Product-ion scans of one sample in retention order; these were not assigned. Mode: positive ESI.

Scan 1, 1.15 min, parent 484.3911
strong (>30%): 431.3511 449.3588 467.3609 484.3878
medium (5-30%): 88.0774 133.0844 177.1115 263.1286 307.2450 327.1987 371.3389 385.3357 397.2014 403.3505 413.3359 421.3477 467.3792
weak (<5%): 89.0613 221.1395 279.2323 395.3183 421.3726

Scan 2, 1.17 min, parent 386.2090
strong (>30%): 215.1435 313.1175 386.2089
medium (5-30%): 57.0742 159.0898 187.1112 369.1774
weak (<5%): 60.0664 137.0562 185.1358 187.1184 369.2932

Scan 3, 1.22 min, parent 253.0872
strong (>30%): 59.0629 116.9681 195.0360
medium (5-30%): 134.9795 253.0908

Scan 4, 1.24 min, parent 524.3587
strong (>30%): 524.3594
medium (5-30%): 59.0657 119.0833 133.0874 165.0887 177.1165 184.0744 291.2213 461.3627 503.2984 515.8463
weak (<5%): 57.0734 89.0590 121.0609 195.0397 247.2252 515.8634

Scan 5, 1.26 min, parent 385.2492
strong (>30%): 59.0632 385.2502
medium (5-30%): 119.0912 350.3081 368.3113

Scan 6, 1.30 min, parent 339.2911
strong (>30%): 158.9937 256.9644 339.2898
medium (5-30%): 69.0715 91.0595 98.9757 177.0117 180.9713 198.1284 219.0204
weak (<5%): 55.0555 279.0447 279.0588 321.2864

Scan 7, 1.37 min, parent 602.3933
strong (>30%): 544.3380
medium (5-30%): 184.0730 526.3235
weak (<5%): 104.1074 602.3859

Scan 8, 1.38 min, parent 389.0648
strong (>30%): 195.0365
medium (5-30%): 116.9682 371.0531 389.0624
weak (<5%): 134.9782

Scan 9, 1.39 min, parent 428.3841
strong (>30%): 59.0634 277.1447 428.3820
medium (5-30%): 88.0755 120.0766 263.1269 411.2101 411.2405 411.2892
weak (<5%): 107.0883 284.1204

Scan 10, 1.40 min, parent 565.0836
strong (>30%): 371.0538
medium (5-30%): 195.0344 310.9983 329.0068 353.0463 565.0865
weak (<5%): 116.9688 462.2086

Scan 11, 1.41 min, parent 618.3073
strong (>30%): 618.3063
medium (5-30%): 319.1949 502.2630 558.2863
weak (<5%): 104.1083 162.9457 236.9836 294.0461 424.3373 439.1910 443.1883 455.1869 471.2391 499.2139 545.3066 616.3331

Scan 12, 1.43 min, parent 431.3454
strong (>30%): 59.0630 431.3494
medium (5-30%): 195.0339 237.0833
weak (<5%): 116.9692

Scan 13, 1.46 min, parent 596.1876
strong (>30%): 523.1034 579.1641
medium (5-30%): 117.0112 359.0818 415.1431 493.0894 596.1943

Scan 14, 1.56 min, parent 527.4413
strong (>30%): 527.4403
medium (5-30%): 59.0624 328.2076
weak (<5%): 133.0867 195.0337 327.1957 327.2108 365.0963 386.2683 447.2031 469.1583 491.3016 492.3737 509.2773 510.4001

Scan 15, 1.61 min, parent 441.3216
strong (>30%): 315.1819 441.3223
medium (5-30%): 59.0637 89.0618 121.0653 133.0860 165.0893 247.2061 291.2341 348.7205 364.1887 378.3539 388.3326 406.3520
weak (<5%): 85.0991 153.0042 199.1680 209.1201 221.1321 383.3094 423.3454 424.3460

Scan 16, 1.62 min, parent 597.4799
strong (>30%): 535.2902 597.4760
medium (5-30%): 59.0631 104.1079 403.3516 479.2621 498.3504 518.3140 553.3032 566.2785 580.1772
weak (<5%): 162.9459 184.0715 403.3018 449.2016 459.2556 479.2836 497.3589 513.1888 534.2842 537.2905 566.2978

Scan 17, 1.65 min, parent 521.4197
strong (>30%): 184.0741 195.0355 462.2639 503.3295 521.4208
medium (5-30%): 86.0982 104.1086 105.1128 106.1091 116.9678 125.0018 185.0782 391.3574 467.3958 478.3409 485.3854 503.4053
weak (<5%): 166.0610 293.2464 313.2768 316.2817 461.2540

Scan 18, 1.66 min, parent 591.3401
strong (>30%): 195.0369 591.3408
medium (5-30%): 59.0631 133.0849 292.2417 574.3849 574.4062
weak (<5%): 116.9669 122.0670 166.0947 184.0736 247.1999 248.2093 291.2297 427.0065 447.2551 448.2720 496.3414 518.3128 533.3437 555.4385 573.4558

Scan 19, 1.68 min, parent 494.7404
strong (>30%): 300.2886
weak (<5%): 100.0751 435.1579

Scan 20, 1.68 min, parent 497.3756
strong (>30%): 184.0734 185.0765 479.3329
medium (5-30%): 86.0977 104.1077 105.1112 124.9995 314.2764
weak (<5%): 420.2591 495.7513

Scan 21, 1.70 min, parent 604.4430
strong (>30%): 546.3564 604.4394
medium (5-30%): 305.2470 447.2611 587.4149
weak (<5%): 89.0608 104.1056 133.0849 165.0898 177.1113 184.0725 221.1382 261.2187 349.2851 460.2530 507.4438 519.3222 519.3401 544.3363

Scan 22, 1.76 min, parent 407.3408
strong (>30%): 207.0320 239.1465 390.2605 407.3376
medium (5-30%): 59.0629 89.0619 91.0550 133.0862 149.0251 149.0449 150.0408 151.0927 155.0126 177.1182 213.1258 224.0559 240.0878 282.0540 307.1904 347.1779 347.2107 390.1156

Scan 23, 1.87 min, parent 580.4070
strong (>30%): 522.3544
medium (5-30%): 184.0732 504.3448 580.4067

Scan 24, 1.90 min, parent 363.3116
strong (>30%): 195.1215 303.2168 363.3067
medium (5-30%): 59.0649 89.0610 133.0840 177.1080 251.0451 286.2097 304.2298 321.2187 328.2608 346.2640 346.2762
weak (<5%): 119.0839 120.0898 149.0237 151.0978 242.2205 281.1790 346.1684 346.2261

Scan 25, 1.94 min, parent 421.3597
strong (>30%): 319.1967 320.1991 421.3604
medium (5-30%): 59.0624 256.9938 281.1550 294.2896 301.0020 303.2209 314.0091 338.2038 368.3133 368.3362 386.3286 404.3558
weak (<5%): 149.0299 192.9491 195.0332 313.9943 320.2279 326.0457 380.2108

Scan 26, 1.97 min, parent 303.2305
strong (>30%): 303.2340
medium (5-30%): 211.2071 285.2368 285.2473
weak (<5%): 59.0657 95.0869 109.1003 123.1131 137.1331 138.9680 257.2292

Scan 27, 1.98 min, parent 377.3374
strong (>30%): 256.9632 319.1919
medium (5-30%): 59.0634 98.9773 195.0393 256.9858 274.9709 336.1784
weak (<5%): 116.9670 317.0190 317.0944

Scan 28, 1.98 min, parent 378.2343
strong (>30%): 319.1968
medium (5-30%): 279.0937 320.2105 337.2037
weak (<5%): 257.9690

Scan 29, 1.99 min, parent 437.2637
strong (>30%): 59.0626 319.1938 437.2657
medium (5-30%): 195.0332 256.9622 274.9751 316.9926 377.0132 377.2461 377.2598 378.2356 419.3537 420.3291
weak (<5%): 116.9639 337.1948

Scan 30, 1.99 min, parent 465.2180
strong (>30%): 235.1487 331.1461
medium (5-30%): 59.0627 119.0851 147.0772 195.0388 197.0755 220.1217 223.1431 225.0647 237.1636 257.0481 281.1081 313.1402 433.7439 448.3586
weak (<5%): 131.0893 167.0664 195.1144 207.1151 222.1405 447.3465

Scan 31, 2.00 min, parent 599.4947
strong (>30%): 319.1948
medium (5-30%): 337.2034 599.4952
weak (<5%): 59.0623

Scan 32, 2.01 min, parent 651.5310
strong (>30%): 651.5259
medium (5-30%): 59.0635 457.3330
weak (<5%): 184.0774 195.0384 377.3242 510.3609 533.3409

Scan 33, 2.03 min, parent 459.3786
strong (>30%): 59.0627 459.3782
medium (5-30%): 371.1821
weak (<5%): 256.9656 297.2343 316.1814 319.1968 338.9709 401.1952 441.3432 442.3232

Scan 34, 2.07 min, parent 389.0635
strong (>30%): 195.0357
medium (5-30%): 116.9686 371.0540 389.0658
weak (<5%): 134.9779

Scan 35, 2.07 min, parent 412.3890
strong (>30%): 59.0630 412.3867
medium (5-30%): 217.0135 218.0212 293.0028 352.0343 377.2903
weak (<5%): 100.1126 148.8853 151.0327 232.9795 251.0007 352.3210

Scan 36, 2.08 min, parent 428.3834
strong (>30%): 59.0623 271.1575 369.1282 369.2150 393.3405 411.3000 411.3260 428.3851
medium (5-30%): 83.0906 100.1147 123.1140 152.0743 165.0862 196.1034 308.2154 370.2137 375.3235 375.3434 393.3604 411.3432

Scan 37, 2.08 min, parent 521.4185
strong (>30%): 184.0721 448.2042 467.3775 473.2634 503.4125 510.3523
medium (5-30%): 59.0636 104.1035 123.1202 195.0323 314.1207 327.2921 379.2829 401.2075 405.3682 476.3005 485.4030 503.3261 503.3357 504.2337 504.2422 504.2616

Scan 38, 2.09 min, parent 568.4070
strong (>30%): 510.3550
medium (5-30%): 184.0741 492.3459 568.4120

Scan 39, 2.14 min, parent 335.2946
strong (>30%): 256.9616 335.2978
medium (5-30%): 81.0744 91.0557 133.0952 149.0197 179.1826 294.0176

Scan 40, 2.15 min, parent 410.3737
strong (>30%): 59.0630 410.3744
medium (5-30%): 149.0226
weak (<5%): 115.0800 261.1508 279.1567 352.3060 393.2211 393.2328 393.2513

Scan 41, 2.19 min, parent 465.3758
strong (>30%): 293.3026 345.2021 391.2809 447.3134
medium (5-30%): 89.0616 171.1458 209.0347 283.0429 283.1665 310.3068 311.3158 430.3618 447.2952

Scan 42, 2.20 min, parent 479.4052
strong (>30%): 479.4046
medium (5-30%): 59.0624
weak (<5%): 195.0373 444.3265

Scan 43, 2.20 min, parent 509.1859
strong (>30%): 509.1837
medium (5-30%): 104.1091 223.0523 453.1292
weak (<5%): 60.0818 86.0968 125.0027 141.0690 147.1154 159.0785 175.0181 184.0728 220.9751 239.0449 271.2022 279.1152 321.0243 321.0403 335.1729 397.0625 506.7312 507.5535

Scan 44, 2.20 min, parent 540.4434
strong (>30%): 327.1987 505.4165 540.4513
medium (5-30%): 89.0601 133.0829 469.4103 487.4083 523.4252
weak (<5%): 81.0720 111.1192 177.1127 239.1450 321.0249 344.9376 381.3089 391.3172

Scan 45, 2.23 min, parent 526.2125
strong (>30%): 509.1844
medium (5-30%): 184.0728 223.0514 327.1999 453.1200
weak (<5%): 185.0781 279.1151 321.0289 335.1782 397.0587 526.2142

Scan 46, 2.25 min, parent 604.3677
strong (>30%): 531.2769 604.3665
medium (5-30%): 74.0968 119.0836 263.1247 397.2066 410.3782 546.3558 587.4026
weak (<5%): 119.0942 177.1119 411.1748 546.3851

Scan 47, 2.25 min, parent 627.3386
strong (>30%): 97.0772 627.3365
medium (5-30%): 433.0216 531.2753 591.4115 610.2414
weak (<5%): 59.0612 239.0047 433.3277

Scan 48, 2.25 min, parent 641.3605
strong (>30%): 111.0914 641.3519
medium (5-30%): 195.0373 389.0669 447.3425 565.0823
weak (<5%): 325.1767 401.1981

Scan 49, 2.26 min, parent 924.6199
strong (>30%): 377.3242 394.3503
medium (5-30%): 195.1211 531.2775 924.6165

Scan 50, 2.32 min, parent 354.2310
strong (>30%): 295.1923 354.2270
medium (5-30%): 103.0759 175.1327 313.2069 337.2114
weak (<5%): 59.0491 87.0443 232.9797

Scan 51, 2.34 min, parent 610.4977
strong (>30%): 279.2311 295.1952 354.2346 490.2308 557.4575 575.4684 593.4748
medium (5-30%): 232.9855 277.2155 293.0073 295.2288 297.2439 313.2430 355.0833 403.3517 416.2059 461.3618 463.3577 475.3715 489.2225 508.2428 539.4508

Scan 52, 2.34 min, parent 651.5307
strong (>30%): 184.0718 651.5323
medium (5-30%): 59.0632 185.0787 354.2263 489.2212 547.2809 593.4752 607.3903
weak (<5%): 295.1927 457.3326 547.3060 591.3976 607.3710

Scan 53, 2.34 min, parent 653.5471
strong (>30%): 653.5461
medium (5-30%): 59.0623 295.1955 552.4397
weak (<5%): 123.0975 184.0743 296.1943 296.2148 313.2019 314.2094 314.9904 355.2180 355.2901 459.3504 489.2296 551.4240 552.4720 570.4597 593.4705 609.3759 612.4357 612.4632

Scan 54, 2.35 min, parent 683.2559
strong (>30%): 427.0130 683.2505
medium (5-30%): 232.9833 324.9093 445.0200
weak (<5%): 489.3549

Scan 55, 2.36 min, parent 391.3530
strong (>30%): 59.0629 149.0234 391.3542
medium (5-30%): 167.0347 195.0345 197.0409 279.1646
weak (<5%): 71.0868 116.9683 196.0411 214.9569 261.1419 356.2901 373.0577

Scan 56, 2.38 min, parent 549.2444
strong (>30%): 532.2762
medium (5-30%): 119.0861 120.0892 133.0655 232.9837 355.2809 398.2043 412.1887 489.2215
weak (<5%): 195.0355 263.1257 264.1308 293.0046 397.1985 549.2425

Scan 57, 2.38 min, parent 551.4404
strong (>30%): 119.0863 295.1947 534.2924 551.4356
medium (5-30%): 120.0892 184.0713 236.1497 237.1634 238.1654 309.1313 310.1382 313.2021 414.1948 491.2336
weak (<5%): 133.0652 135.0801 175.0571 185.0790 265.1347 413.1992 447.1667 533.2806

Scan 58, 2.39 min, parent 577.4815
strong (>30%): 577.4777
medium (5-30%): 195.0364 517.2253 532.2758 559.4746
weak (<5%): 59.0619 119.0867 279.2249 369.1673 387.1689 391.3640 397.1984 405.3704 411.1655 429.1846 435.3673 463.3704 475.1580 519.2864 519.3912 523.4545 541.4584

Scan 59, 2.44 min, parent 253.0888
strong (>30%): 59.0633 116.9680 195.0369
medium (5-30%): 134.9792

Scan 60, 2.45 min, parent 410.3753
strong (>30%): 59.0627 149.0231 410.3726
medium (5-30%): 167.0372 184.0744 217.0180 261.1486 282.1594 393.2145
weak (<5%): 57.0732 86.0995 89.0622 113.1304 121.0275 352.3207 392.3420 393.2323 393.2483 393.3197

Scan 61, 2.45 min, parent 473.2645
strong (>30%): 473.2621
medium (5-30%): 59.0640 195.0345 237.0840 279.0912 442.2779
weak (<5%): 116.9687 184.0736 232.9830 293.1834 311.2531 413.2143

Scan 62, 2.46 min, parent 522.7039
strong (>30%): 328.3215
medium (5-30%): 184.0723 504.3294 504.4119
weak (<5%): 104.1083 339.2908

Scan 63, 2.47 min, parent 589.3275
strong (>30%): 589.3257
medium (5-30%): 59.0626
weak (<5%): 395.0810 531.2714 546.3626 547.3668

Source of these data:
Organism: Homo sapiens
Study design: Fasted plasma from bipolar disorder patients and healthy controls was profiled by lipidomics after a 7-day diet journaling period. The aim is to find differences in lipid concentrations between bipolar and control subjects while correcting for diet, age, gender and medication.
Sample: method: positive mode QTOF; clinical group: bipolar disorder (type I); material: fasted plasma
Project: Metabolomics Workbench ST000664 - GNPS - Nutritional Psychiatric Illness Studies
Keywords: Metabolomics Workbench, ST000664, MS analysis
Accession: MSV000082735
